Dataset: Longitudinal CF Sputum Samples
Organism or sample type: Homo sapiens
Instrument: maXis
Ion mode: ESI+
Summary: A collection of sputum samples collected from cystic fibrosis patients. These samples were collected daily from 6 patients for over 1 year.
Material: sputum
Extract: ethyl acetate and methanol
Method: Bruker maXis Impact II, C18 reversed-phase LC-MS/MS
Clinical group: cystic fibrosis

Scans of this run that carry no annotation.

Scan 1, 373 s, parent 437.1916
437.1905: 1.000
393.2891: 0.091
309.1256: 0.108
259.0874: 0.092
241.0670: 0.086
239.0174: 0.085
171.0444: 0.087
156.0957: 0.131
108.0370: 0.087
83.0586: 0.107

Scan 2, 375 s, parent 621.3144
437.1925: 0.162
362.3068: 0.088
362.2780: 0.124
361.2720: 1.000
259.2376: 0.095
249.1328: 0.101
235.1033: 0.104
190.9581: 0.088
155.0089: 0.162
123.0804: 0.087

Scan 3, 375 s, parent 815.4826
813.6790: 0.290
632.6295: 0.068
630.5555: 0.095
629.5490: 0.216
366.1348: 0.190
292.1019: 0.091
274.0940: 0.206
204.0849: 0.101
185.0771: 0.123
184.0722: 1.000

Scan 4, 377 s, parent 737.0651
734.5675: 0.333
669.3573: 0.044
631.3751: 0.047
595.8267: 0.046
518.2926: 0.043
277.1534: 0.091
275.1323: 0.056
249.1586: 0.057
185.0746: 0.080
184.0735: 1.000

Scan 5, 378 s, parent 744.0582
606.5505: 0.053
605.5472: 0.257
604.5461: 0.050
603.5350: 0.111
601.5211: 0.079
519.2877: 0.042
277.1515: 0.078
249.1588: 0.043
184.0723: 1.000
136.0744: 0.061

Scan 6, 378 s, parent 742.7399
737.4130: 0.035
605.5481: 0.157
603.5358: 0.096
602.5205: 0.061
601.5206: 0.112
518.2955: 0.056
277.1516: 0.098
242.1458: 0.037
186.0786: 0.034
184.0745: 1.000

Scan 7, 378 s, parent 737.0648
734.5675: 0.342
669.3586: 0.029
518.2820: 0.026
437.1873: 0.024
314.1436: 0.024
277.1553: 0.027
249.1597: 0.033
186.0806: 0.027
185.0788: 0.086
184.0722: 1.000

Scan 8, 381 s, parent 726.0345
587.5378: 0.237
392.2846: 0.254
390.2673: 0.260
364.2614: 0.240
362.2785: 0.278
361.2704: 0.452
339.2870: 0.516
338.2785: 0.202
337.2730: 1.000
249.1590: 0.318

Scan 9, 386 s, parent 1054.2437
1054.2585: 0.179
1052.6604: 0.146
1048.5864: 0.073
1017.5266: 0.083
548.5353: 0.084
471.2624: 0.088
360.1772: 0.119
359.1663: 0.140
358.1695: 1.000
120.0671: 0.069

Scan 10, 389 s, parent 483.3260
339.2904: 0.101
288.1369: 0.040
242.0829: 0.026
204.1536: 0.029
185.0733: 0.061
184.0722: 1.000
139.0769: 0.029
124.9968: 0.078
104.1061: 0.231
86.0965: 0.046

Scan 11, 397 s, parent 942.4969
658.2412: 0.147
657.2332: 0.247
520.5121: 0.240
480.3250: 0.116
368.1444: 0.134
367.1365: 0.135
366.1356: 1.000
293.1040: 0.156
292.1067: 0.189
274.0883: 0.252

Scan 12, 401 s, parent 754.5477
754.5428: 1.000
613.5504: 0.178
495.3542: 0.261
467.3503: 0.120
437.1931: 0.114
389.3052: 0.279
382.2690: 0.501
339.2870: 0.129
337.2718: 0.170
184.0728: 0.433

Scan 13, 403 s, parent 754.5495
754.5494: 0.413
613.5499: 0.430
389.3059: 0.729
382.2719: 0.194
364.2562: 0.184
339.2910: 0.228
338.2743: 0.210
337.2716: 0.306
184.0725: 1.000
146.9808: 0.187

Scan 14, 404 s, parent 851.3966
808.0015: 0.159
575.4984: 0.070
439.1929: 0.089
438.2046: 0.224
437.1927: 0.989
415.2089: 0.045
193.1302: 0.045
185.0718: 0.094
184.0733: 1.000
133.0746: 0.044

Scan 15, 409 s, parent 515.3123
515.3069: 0.048
485.7675: 0.024
478.3312: 0.027
478.2697: 0.032
467.2060: 0.026
460.2471: 0.034
459.2471: 1.000
313.2672: 0.053
146.9813: 0.023
104.1074: 0.183

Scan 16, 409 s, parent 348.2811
338.3056: 0.140
324.2181: 0.143
313.2922: 0.115
312.2877: 0.843
298.2404: 0.177
256.2340: 0.274
255.2296: 0.630
202.1068: 1.000
145.0506: 0.199
123.1154: 0.164

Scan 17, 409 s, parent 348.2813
341.2316: 0.108
324.2094: 0.119
313.2961: 0.147
312.2912: 0.387
302.1926: 0.198
298.2461: 0.150
256.2356: 0.179
255.2295: 1.000
202.1057: 0.542
123.1163: 0.393

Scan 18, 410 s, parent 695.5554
695.5564: 1.000
595.4780: 0.195
555.4302: 0.069
313.2919: 0.133
312.2885: 0.928
302.1960: 0.212
284.1867: 0.084
184.1713: 0.210
184.0698: 0.229
123.1163: 0.104

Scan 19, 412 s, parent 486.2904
423.2240: 0.036
314.2740: 0.257
313.2717: 1.000
257.3026: 0.029
173.0183: 0.055
155.0098: 0.032
120.0809: 0.039
109.1013: 0.041
98.9838: 0.106
95.0858: 0.134

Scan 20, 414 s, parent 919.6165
656.5568: 0.149
481.3092: 0.411
480.3082: 0.936
462.2945: 0.381
441.3159: 0.183
440.3150: 1.000
422.3019: 0.164
340.2917: 0.125
339.2885: 0.614
204.0831: 0.125

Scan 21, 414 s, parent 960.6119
483.3698: 0.036
482.3600: 0.150
481.3127: 0.301
480.3085: 1.000
463.3043: 0.046
462.2970: 0.283
419.2569: 0.035
340.2925: 0.076
339.2884: 0.448
155.0089: 0.023

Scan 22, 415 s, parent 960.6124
522.3528: 0.185
504.3437: 0.041
483.3652: 0.247
482.3581: 1.000
481.3087: 0.190
480.3070: 0.731
462.2953: 0.163
419.2535: 0.041
340.2915: 0.080
339.2885: 0.270

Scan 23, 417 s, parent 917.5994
544.3407: 0.058
483.3611: 0.145
482.3582: 1.000
481.3167: 0.132
480.3067: 0.670
462.2966: 0.131
439.2996: 0.077
438.2962: 0.316
340.2888: 0.104
339.2864: 0.257

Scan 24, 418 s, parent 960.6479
544.3405: 0.042
524.3591: 0.069
523.3573: 0.384
522.3547: 1.000
504.3429: 0.028
482.3571: 0.046
481.3496: 0.057
480.3428: 0.121
184.0719: 0.086
104.1082: 0.068

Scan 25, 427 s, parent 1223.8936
762.5899: 0.099
761.5871: 0.537
760.5836: 1.000
760.4797: 0.030
758.5539: 0.038
756.5529: 0.032
508.3793: 0.027
465.3148: 0.043
464.3124: 0.097
184.0724: 0.231

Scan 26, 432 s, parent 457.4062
457.4025: 0.084
314.2962: 0.107
313.2899: 0.136
312.2885: 1.000
273.2529: 0.080
272.2558: 0.080
256.2321: 0.115
255.2297: 0.817
190.9629: 0.069
102.0917: 0.126

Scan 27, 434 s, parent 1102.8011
909.5072: 0.099
784.5555: 0.153
783.5677: 0.505
782.5687: 1.000
781.5548: 0.074
757.5508: 0.133
756.5594: 0.122
742.5502: 0.102
523.2411: 0.076
184.0750: 0.177

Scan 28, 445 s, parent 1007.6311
526.3008: 0.085
525.3627: 0.048
524.3705: 0.180
484.3233: 0.033
483.3280: 0.231
482.3201: 1.000
464.3100: 0.142
421.2712: 0.033
342.3065: 0.045
341.3050: 0.245

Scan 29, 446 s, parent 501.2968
485.2400: 0.045
477.2363: 0.040
462.2680: 0.112
461.2634: 1.000
443.2486: 0.254
362.2772: 0.125
361.2757: 0.076
341.3023: 0.058
321.0910: 0.040
101.0621: 0.063

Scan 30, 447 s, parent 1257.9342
1257.9377: 1.000
1255.9199: 0.116
735.5709: 0.260
734.5656: 0.499
546.3466: 0.188
526.3710: 0.110
525.3713: 0.282
524.3681: 0.520
482.3286: 0.093
184.0730: 0.149

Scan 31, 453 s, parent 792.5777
792.5819: 0.044
607.5540: 0.056
606.5510: 0.225
605.5468: 0.491
604.5380: 0.038
603.5244: 0.044
341.3039: 0.064
186.0788: 0.037
185.0753: 0.103
184.0720: 1.000

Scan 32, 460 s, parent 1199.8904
784.5800: 0.042
782.5769: 0.054
761.5829: 0.041
760.5840: 0.064
736.5721: 0.128
735.5717: 0.470
734.5672: 1.000
732.5523: 0.048
731.5916: 0.040
184.0731: 0.275

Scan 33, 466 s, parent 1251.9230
782.5676: 0.053
768.5916: 0.037
762.5894: 0.097
761.5892: 0.358
760.5852: 1.000
759.5822: 0.050
758.5771: 0.097
756.5592: 0.037
734.5752: 0.041
184.0730: 0.135

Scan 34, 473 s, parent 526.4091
526.4053: 0.063
338.3066: 0.052
313.2926: 0.176
312.2874: 1.000
256.2379: 0.062
255.2296: 0.333
184.0720: 0.095
123.1163: 0.136
115.0402: 0.046
102.0905: 0.080

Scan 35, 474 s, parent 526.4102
526.4097: 0.106
339.3078: 0.032
338.3036: 0.079
313.2925: 0.237
312.2888: 1.000
256.2351: 0.093
255.2305: 0.390
123.1186: 0.085
115.0376: 0.030
102.0927: 0.067

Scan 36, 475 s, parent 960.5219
957.5709: 0.141
955.5386: 0.135
930.8356: 0.210
930.1736: 0.167
890.0025: 0.148
783.4061: 0.185
782.3836: 0.147
685.8425: 0.139
237.1228: 1.000
120.0766: 0.138

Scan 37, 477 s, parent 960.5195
930.5115: 0.146
891.5085: 0.087
889.9813: 0.078
881.4846: 0.152
782.3929: 0.123
742.9030: 0.080
555.2524: 0.088
238.1250: 0.184
237.1227: 1.000
120.0794: 0.087

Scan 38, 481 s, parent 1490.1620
1490.1764: 0.100
770.6116: 0.112
762.5869: 0.209
761.5854: 0.447
760.5798: 1.000
746.6050: 0.193
744.5883: 0.102
735.5743: 0.150
734.5706: 0.294
184.0737: 0.269

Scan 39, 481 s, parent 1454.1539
1454.1528: 0.475
1452.1661: 0.193
787.5956: 0.134
786.5954: 0.136
760.5738: 0.124
736.5732: 0.223
735.5745: 0.207
734.5687: 1.000
366.1404: 0.122
184.0695: 0.185

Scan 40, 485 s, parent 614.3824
521.5124: 0.248
520.5085: 0.505
502.4981: 0.266
366.1397: 0.238
265.2739: 0.258
264.2680: 0.966
204.0860: 0.544
186.0759: 0.391
168.0644: 0.500
138.0548: 1.000

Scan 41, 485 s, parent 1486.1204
1483.1763: 0.058
1482.1818: 0.079
762.5941: 0.115
761.5866: 0.450
760.5850: 1.000
759.5737: 0.081
758.5694: 0.180
735.5666: 0.154
734.5665: 0.278
184.0738: 0.103

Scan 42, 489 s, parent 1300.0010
809.5786: 0.033
788.5891: 0.034
783.5695: 0.036
782.5618: 0.058
762.5804: 0.107
761.5858: 0.436
760.5825: 1.000
759.5743: 0.081
758.5595: 0.192
184.0736: 0.154

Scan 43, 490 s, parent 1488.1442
786.6035: 0.236
762.5894: 0.192
761.5865: 0.590
760.5832: 1.000
759.5710: 0.067
758.5660: 0.114
746.6138: 0.071
735.5730: 0.197
734.5675: 0.379
184.0742: 0.131

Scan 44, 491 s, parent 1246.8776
782.5629: 0.031
770.5986: 0.037
762.5956: 0.058
761.5851: 0.373
760.5825: 1.000
759.5770: 0.046
758.5692: 0.160
756.5504: 0.060
734.5701: 0.032
184.0721: 0.311

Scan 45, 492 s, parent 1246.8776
783.5688: 0.043
782.5753: 0.047
762.5936: 0.118
761.5866: 0.463
760.5866: 1.000
759.5752: 0.080
758.5685: 0.196
757.5547: 0.046
756.5504: 0.121
184.0721: 0.152

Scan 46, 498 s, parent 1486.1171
1482.1805: 0.054
786.6005: 0.082
762.5923: 0.099
761.5870: 0.390
760.5862: 1.000
759.5689: 0.077
758.5751: 0.111
735.5684: 0.086
734.5689: 0.247
184.0738: 0.142

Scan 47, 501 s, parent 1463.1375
762.5898: 0.103
761.5855: 0.330
760.5851: 0.784
758.5764: 0.125
744.5822: 0.138
736.5759: 0.188
735.5675: 0.479
734.5688: 1.000
720.5910: 0.104
184.0720: 0.117

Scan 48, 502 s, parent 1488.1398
787.5987: 0.070
786.5976: 0.115
762.5844: 0.159
761.5871: 0.519
760.5811: 1.000
759.5706: 0.092
758.5617: 0.119
735.5736: 0.130
734.5662: 0.256
184.0744: 0.090

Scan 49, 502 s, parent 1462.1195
762.5875: 0.104
761.5878: 0.317
760.5852: 0.986
759.5729: 0.187
758.5582: 0.162
736.5676: 0.202
735.5768: 0.625
734.5692: 1.000
718.5616: 0.100
184.0720: 0.222

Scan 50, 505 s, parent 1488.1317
786.6010: 0.115
762.5935: 0.189
761.5875: 0.629
760.5837: 1.000
759.5651: 0.093
758.5764: 0.173
744.5857: 0.087
735.5708: 0.103
734.5733: 0.256
184.0737: 0.097

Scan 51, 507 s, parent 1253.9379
782.5753: 0.076
762.5869: 0.126
761.5835: 0.471
760.5824: 1.000
759.5749: 0.117
758.5706: 0.231
756.5560: 0.067
734.5670: 0.049
366.1334: 0.051
184.0739: 0.156

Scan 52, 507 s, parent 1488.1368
786.6038: 0.128
762.5889: 0.144
761.5858: 0.497
760.5834: 1.000
759.5656: 0.072
758.5647: 0.105
746.6002: 0.048
735.5671: 0.189
734.5685: 0.331
184.0710: 0.107

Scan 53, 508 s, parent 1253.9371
782.5611: 0.208
763.5997: 0.116
762.5877: 0.153
761.5891: 0.270
760.5846: 1.000
758.5568: 0.134
756.5389: 0.081
734.5630: 0.195
366.1375: 0.118
184.0704: 0.165

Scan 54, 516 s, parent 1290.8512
762.5898: 0.142
761.5862: 0.453
760.5826: 1.000
759.5695: 0.078
758.5690: 0.173
757.5622: 0.032
756.5477: 0.067
185.0765: 0.030
184.0709: 0.188

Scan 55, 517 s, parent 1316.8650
789.5997: 0.035
788.6042: 0.146
787.6042: 0.399
786.5981: 1.000
785.5880: 0.140
784.5830: 0.311
783.5686: 0.160
782.5684: 0.248
760.5800: 0.051
184.0714: 0.234

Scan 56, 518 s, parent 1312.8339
787.6053: 0.207
786.5990: 1.000
785.5780: 0.223
784.5839: 0.779
783.5689: 0.333
782.5667: 0.864
781.5578: 0.086
780.5401: 0.164
366.1332: 0.195
184.0746: 0.250

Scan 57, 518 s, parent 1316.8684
788.5915: 0.103
787.6021: 0.744
786.6014: 1.000
785.5858: 0.104
784.5861: 0.344
783.5567: 0.113
782.5558: 0.101
760.6180: 0.113
760.5792: 0.107
184.0736: 0.296

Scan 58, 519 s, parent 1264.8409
808.5909: 0.116
786.5945: 0.091
784.5844: 0.089
783.5610: 0.136
782.5669: 0.195
760.5798: 0.250
736.5630: 0.145
735.5759: 0.344
734.5673: 1.000
184.0704: 0.323

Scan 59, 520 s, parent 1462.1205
762.6046: 0.065
761.5940: 0.169
760.5829: 0.710
759.5729: 0.064
758.5707: 0.079
744.5892: 0.091
736.5702: 0.172
735.5714: 0.578
734.5679: 1.000
184.0714: 0.108

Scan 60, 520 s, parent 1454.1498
1454.1575: 0.192
1452.1523: 0.158
760.5837: 0.132
735.5571: 0.145
734.5683: 1.000
729.5738: 0.116
728.5664: 0.201
726.5242: 0.118
724.5262: 0.118
721.6054: 0.118

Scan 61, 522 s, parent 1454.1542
1454.1572: 0.237
786.6147: 0.130
760.5754: 0.156
735.5779: 0.231
734.5679: 1.000
728.5455: 0.334
726.5503: 0.128
724.5272: 0.395
337.2709: 0.167
184.0730: 0.283

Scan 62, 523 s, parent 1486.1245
786.6036: 0.065
784.5790: 0.050
762.5873: 0.085
761.5884: 0.489
760.5836: 1.000
759.5726: 0.079
758.5656: 0.140
735.5692: 0.111
734.5660: 0.193
184.0729: 0.085

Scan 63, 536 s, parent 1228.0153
808.5773: 0.022
782.5610: 0.036
762.5847: 0.077
761.5869: 0.393
760.5852: 1.000
759.5820: 0.045
758.5734: 0.142
366.1396: 0.053
184.0724: 0.219

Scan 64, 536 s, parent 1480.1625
1480.1560: 0.278
1478.1597: 0.169
761.5894: 0.141
760.5831: 1.000
759.5707: 0.112
758.5650: 0.174
750.5520: 0.108
735.5715: 0.143
734.5653: 0.428
184.0717: 0.189

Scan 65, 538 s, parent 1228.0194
809.5889: 0.030
784.6187: 0.034
782.5750: 0.090
762.5895: 0.104
761.5870: 0.399
760.5828: 1.000
759.5691: 0.083
758.5646: 0.117
366.1373: 0.103
184.0725: 0.176

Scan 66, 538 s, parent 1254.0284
808.5728: 0.084
788.6030: 0.196
787.6078: 0.442
786.5997: 1.000
785.5956: 0.186
784.5990: 0.146
783.5757: 0.091
782.5690: 0.136
366.1398: 0.134
184.0731: 0.451

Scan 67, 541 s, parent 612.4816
612.4816: 0.245
394.3649: 0.104
370.3548: 0.035
369.3538: 0.182
368.3495: 1.000
312.2969: 0.033
311.2942: 0.182
145.0465: 0.047
123.1167: 0.151
102.0900: 0.103

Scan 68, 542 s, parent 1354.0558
1354.0559: 0.096
788.6097: 0.136
787.6044: 0.398
786.7977: 0.063
786.6005: 1.000
785.5811: 0.111
784.5880: 0.197
782.6144: 0.060
760.5949: 0.051
184.0704: 0.135

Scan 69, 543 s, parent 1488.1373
786.5932: 0.067
762.5872: 0.178
761.5858: 0.624
760.5837: 1.000
759.5728: 0.075
758.5787: 0.112
736.5801: 0.049
735.5590: 0.085
734.5625: 0.182
184.0748: 0.148

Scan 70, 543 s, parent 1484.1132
1482.1624: 0.053
762.5878: 0.107
761.5867: 0.400
760.5821: 1.000
758.5696: 0.153
756.5453: 0.038
736.5647: 0.050
735.5726: 0.091
734.5623: 0.259
184.0717: 0.083

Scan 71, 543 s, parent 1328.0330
794.6076: 0.067
786.6018: 0.107
783.5554: 0.075
762.5925: 0.120
761.5882: 0.398
760.5854: 1.000
759.5798: 0.069
758.5724: 0.153
734.5833: 0.072
184.0706: 0.192

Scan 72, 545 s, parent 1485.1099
1482.1763: 0.040
782.5623: 0.049
762.5888: 0.139
761.5859: 0.427
760.5855: 1.000
759.5687: 0.064
758.5714: 0.149
735.5653: 0.080
734.5661: 0.297
184.0737: 0.158

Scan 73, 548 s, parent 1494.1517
1494.1578: 1.000
782.5676: 0.262
772.6192: 0.640
770.6087: 0.328
762.5928: 0.233
761.5910: 0.608
760.5840: 0.611
746.6017: 0.232
744.5883: 0.264
734.5636: 0.341

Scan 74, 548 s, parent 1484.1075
1481.1827: 0.063
762.5891: 0.068
761.5928: 0.424
760.5839: 1.000
759.5671: 0.078
758.5636: 0.128
757.5664: 0.032
735.5728: 0.076
734.5695: 0.211
184.0729: 0.133

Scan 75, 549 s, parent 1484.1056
1482.1832: 0.051
1481.1721: 0.059
786.6114: 0.053
762.5923: 0.091
761.5880: 0.523
760.5852: 1.000
758.5674: 0.112
735.5679: 0.111
734.5688: 0.180
184.0745: 0.102

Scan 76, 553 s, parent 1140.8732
795.5870: 0.105
794.5896: 0.087
784.5745: 0.107
783.5757: 0.322
782.5656: 1.000
780.5547: 0.101
760.5731: 0.097
756.5549: 0.168
723.5114: 0.119
184.0719: 0.280

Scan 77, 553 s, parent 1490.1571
772.6172: 0.060
770.5936: 0.097
762.5897: 0.349
761.5860: 0.577
760.5831: 1.000
758.5758: 0.082
744.5999: 0.067
735.5701: 0.136
734.5641: 0.164
184.0711: 0.124

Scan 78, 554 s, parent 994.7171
994.7174: 1.000
808.5797: 0.171
795.6194: 0.090
792.5820: 0.110
783.5632: 0.154
782.5749: 0.350
780.5728: 0.119
656.6335: 0.102
364.2513: 0.099
184.0729: 0.128

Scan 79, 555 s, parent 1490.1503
786.6111: 0.101
772.6044: 0.085
762.5857: 0.292
761.5911: 0.538
760.5853: 1.000
758.5631: 0.149
736.5725: 0.078
735.5724: 0.102
734.5744: 0.168
184.0705: 0.105

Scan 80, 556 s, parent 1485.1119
786.5949: 0.046
782.5552: 0.037
762.5932: 0.084
761.5862: 0.412
760.5840: 1.000
759.5746: 0.048
758.5795: 0.079
735.5703: 0.069
734.5664: 0.169
184.0703: 0.058

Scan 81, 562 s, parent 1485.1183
762.5843: 0.094
761.5917: 0.449
760.5853: 1.000
759.5708: 0.064
758.5584: 0.098
735.5729: 0.105
734.5705: 0.284
704.5740: 0.144
703.5811: 0.291
184.0727: 0.257

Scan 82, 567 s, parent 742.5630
742.5690: 0.076
740.5535: 0.021
725.5535: 0.029
605.5477: 0.243
604.5355: 0.052
603.5349: 0.195
602.5210: 0.034
601.5167: 0.069
185.0759: 0.042
184.0726: 1.000

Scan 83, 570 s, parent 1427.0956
783.5574: 0.036
782.5711: 0.041
773.6107: 0.032
725.5611: 0.032
706.5748: 0.038
705.5671: 0.063
704.5770: 0.383
703.5714: 1.000
184.0726: 0.114
136.0472: 0.036

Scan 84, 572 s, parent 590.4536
590.4565: 0.953
588.5204: 0.116
587.5437: 0.166
240.0999: 0.248
184.0713: 1.000
181.0231: 0.292
125.0190: 0.101
125.0029: 0.152
104.1082: 0.922
101.0538: 0.100

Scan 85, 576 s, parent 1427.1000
797.6108: 0.060
782.5786: 0.076
773.5858: 0.055
727.5492: 0.060
725.5484: 0.114
706.5787: 0.061
705.5995: 0.051
704.5767: 0.748
703.5726: 1.000
184.0708: 0.261

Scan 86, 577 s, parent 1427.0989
761.5765: 0.039
760.5969: 0.078
726.5786: 0.047
725.5435: 0.047
706.5644: 0.077
705.5845: 0.082
704.5774: 0.448
703.5741: 1.000
390.2701: 0.046
184.0735: 0.212

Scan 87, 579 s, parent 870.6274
870.6357: 0.101
868.6695: 0.040
868.6224: 0.047
815.5931: 0.114
813.5784: 0.057
812.5692: 0.062
811.5604: 0.133
691.5922: 0.057
184.0722: 1.000
146.9804: 0.051

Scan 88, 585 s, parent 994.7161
994.7212: 1.000
992.7394: 0.146
782.6024: 0.087
782.5574: 0.132
768.5825: 0.098
735.5428: 0.099
666.4685: 0.084
656.6350: 0.074
284.0018: 0.074
184.0716: 0.160

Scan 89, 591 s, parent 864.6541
864.6415: 0.053
844.6099: 0.037
802.5461: 0.047
681.5614: 0.038
603.5410: 0.046
520.4999: 0.118
264.2636: 0.039
187.0889: 0.034
185.0768: 0.088
184.0734: 1.000

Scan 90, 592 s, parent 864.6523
864.6508: 0.065
861.6211: 0.042
603.5278: 0.108
521.5120: 0.038
520.4997: 0.072
379.1613: 0.043
264.2752: 0.082
185.0738: 0.086
184.0728: 1.000
146.9857: 0.040

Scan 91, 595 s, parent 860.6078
858.5980: 0.048
842.5923: 0.067
520.4964: 0.054
519.4945: 0.071
518.4939: 0.176
500.4795: 0.053
262.2527: 0.212
186.0776: 0.061
185.0756: 0.057
184.0730: 1.000

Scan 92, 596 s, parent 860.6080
860.6029: 0.056
857.7073: 0.057
856.7065: 0.087
842.5940: 0.099
519.4949: 0.162
518.4913: 0.518
501.4869: 0.059
262.2524: 0.250
185.0771: 0.175
184.0726: 1.000

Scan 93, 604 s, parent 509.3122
509.3134: 1.000
507.3279: 0.070
320.1508: 0.096
293.2483: 0.069
281.2888: 0.071
263.1577: 0.071
249.1719: 0.070
223.1624: 0.080
197.1036: 0.083
97.1031: 0.097

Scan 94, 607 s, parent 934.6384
749.4258: 0.674
694.3611: 0.441
693.3591: 0.647
638.2980: 0.329
637.2961: 0.792
581.2367: 0.721
528.3019: 0.372
527.2988: 1.000
471.2355: 0.610
415.1768: 0.471

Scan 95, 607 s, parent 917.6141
693.3547: 0.402
637.2997: 0.421
619.2845: 0.232
582.2398: 0.265
581.2360: 0.507
563.2341: 0.233
527.2979: 1.000
472.2415: 0.276
471.2360: 0.793
415.1746: 0.523

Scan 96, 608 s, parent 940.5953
940.5974: 1.000
937.5758: 0.046
768.5797: 0.039
751.4279: 0.057
640.3069: 0.039
529.3114: 0.053
528.2931: 0.056
472.2359: 0.083
416.1739: 0.039
184.0758: 0.061

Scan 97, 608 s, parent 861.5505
858.7253: 0.107
581.2286: 0.085
527.2988: 0.138
520.5048: 0.096
518.4908: 0.077
472.2439: 0.066
471.2348: 0.215
415.1793: 0.197
185.0744: 0.158
184.0729: 1.000

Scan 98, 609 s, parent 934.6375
934.6324: 0.365
750.4243: 0.437
749.4221: 0.441
693.3623: 1.000
637.2959: 0.806
581.2382: 0.585
528.3030: 0.377
527.2962: 0.982
471.2362: 0.573
259.1679: 0.376

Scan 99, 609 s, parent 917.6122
693.3583: 0.462
637.3019: 0.592
583.3637: 0.349
581.2354: 0.761
563.2227: 0.363
528.2992: 0.598
527.2962: 0.742
471.2358: 1.000
415.1730: 0.444
259.1656: 0.439

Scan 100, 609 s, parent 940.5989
940.5967: 1.000
937.5714: 0.109
794.6315: 0.105
768.6087: 0.137
669.4305: 0.127
660.4876: 0.100
604.5707: 0.137
583.2542: 0.111
528.2908: 0.143
324.9957: 0.101

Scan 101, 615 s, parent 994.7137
994.7153: 1.000
980.7388: 0.051
808.5934: 0.090
794.6299: 0.073
793.5872: 0.059
782.5655: 0.073
726.5740: 0.059
442.2744: 0.055
351.1933: 0.054
184.0723: 0.075

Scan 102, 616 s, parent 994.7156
994.7230: 1.000
980.7281: 0.067
808.5798: 0.080
795.6028: 0.070
790.5866: 0.065
782.5640: 0.075
768.5808: 0.102
743.5809: 0.058
656.6338: 0.109
165.1001: 0.062

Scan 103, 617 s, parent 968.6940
955.7282: 0.052
954.7236: 0.301
782.5706: 0.046
631.6245: 0.117
630.6160: 1.000
612.6547: 0.039
612.6091: 0.140
282.2787: 0.107
264.2668: 0.407
252.2691: 0.041

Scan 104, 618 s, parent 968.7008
968.7011: 0.112
954.7205: 0.307
794.5924: 0.061
631.6193: 0.112
630.6153: 1.000
612.6087: 0.242
600.6051: 0.080
282.2815: 0.050
264.2668: 0.509
252.2684: 0.074

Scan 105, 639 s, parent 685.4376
685.4322: 1.000
406.2275: 0.085
381.2862: 0.092
322.1718: 0.083
318.2284: 0.085
268.2673: 0.169
266.1194: 0.075
184.0710: 0.079
177.0857: 0.081
163.1476: 0.086

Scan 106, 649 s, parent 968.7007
968.7030: 0.541
954.7244: 0.285
811.5950: 0.090
808.5828: 0.105
768.5886: 0.204
742.5660: 0.110
631.6172: 0.273
630.6165: 1.000
612.6060: 0.266
264.2685: 0.599

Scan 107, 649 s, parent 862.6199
845.6343: 0.144
845.6024: 0.128
844.6177: 0.302
808.5707: 0.106
521.5107: 0.343
520.5058: 0.949
502.4940: 0.147
264.2660: 0.843
185.0777: 0.189
184.0729: 1.000

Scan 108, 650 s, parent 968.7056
968.6950: 0.752
955.7328: 0.108
954.7227: 0.343
768.5843: 0.132
631.6184: 0.281
630.6144: 1.000
628.6003: 0.087
612.6066: 0.148
600.6135: 0.099
264.2664: 0.225

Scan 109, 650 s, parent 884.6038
884.6080: 1.000
882.7210: 0.079
641.5958: 0.053
624.3141: 0.063
399.7521: 0.060
390.3420: 0.061
185.0723: 0.111
184.0733: 0.964
171.0269: 0.056
163.0545: 0.055

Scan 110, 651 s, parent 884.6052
884.6044: 1.000
882.4858: 0.043
881.7049: 0.045
816.5930: 0.044
601.5140: 0.050
337.1972: 0.040
283.0231: 0.062
185.0774: 0.075
184.0735: 0.623
115.0728: 0.046

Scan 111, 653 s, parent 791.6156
791.6196: 0.032
789.6170: 0.384
788.6146: 0.504
787.6042: 0.120
606.5489: 0.022
605.5488: 0.025
185.0767: 0.093
184.0729: 1.000

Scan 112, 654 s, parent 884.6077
884.6060: 1.000
882.7590: 0.011
880.7378: 0.014
880.5085: 0.012
757.5031: 0.010
523.2623: 0.010
247.2139: 0.009
185.0806: 0.015
184.0717: 0.119
115.0758: 0.009

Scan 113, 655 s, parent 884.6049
884.6053: 1.000
880.7021: 0.007
816.5861: 0.008
415.2562: 0.006
283.0310: 0.008
269.1356: 0.006
249.1415: 0.007
239.1502: 0.009
185.0758: 0.009
184.0725: 0.116

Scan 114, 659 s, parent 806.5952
751.5297: 0.105
750.5085: 0.109
749.5075: 0.272
627.5328: 0.073
626.5142: 0.060
625.5150: 0.305
603.5269: 0.093
264.2680: 0.066
184.0724: 1.000
146.9825: 0.285

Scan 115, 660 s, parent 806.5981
751.5275: 0.080
750.5126: 0.101
749.5085: 0.224
627.5333: 0.095
625.5131: 0.244
603.5432: 0.072
264.2679: 0.059
185.0750: 0.070
184.0726: 1.000
146.9819: 0.295

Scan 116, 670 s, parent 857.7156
857.7100: 0.050
855.6955: 0.037
854.6968: 0.048
844.6144: 0.049
520.5060: 0.314
502.4982: 0.063
265.2706: 0.028
264.2680: 0.267
185.0756: 0.086
184.0728: 1.000

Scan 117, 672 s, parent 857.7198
855.6927: 0.029
854.7055: 0.083
853.6724: 0.035
844.6140: 0.045
673.5096: 0.029
520.5052: 0.272
502.4922: 0.057
264.2677: 0.194
185.0757: 0.094
184.0734: 1.000

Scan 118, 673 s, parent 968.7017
968.7052: 0.789
966.6841: 0.181
954.7276: 0.314
952.7037: 0.179
630.6147: 0.717
629.6073: 0.430
628.6057: 1.000
612.6046: 0.250
265.2715: 0.196
264.2694: 0.782
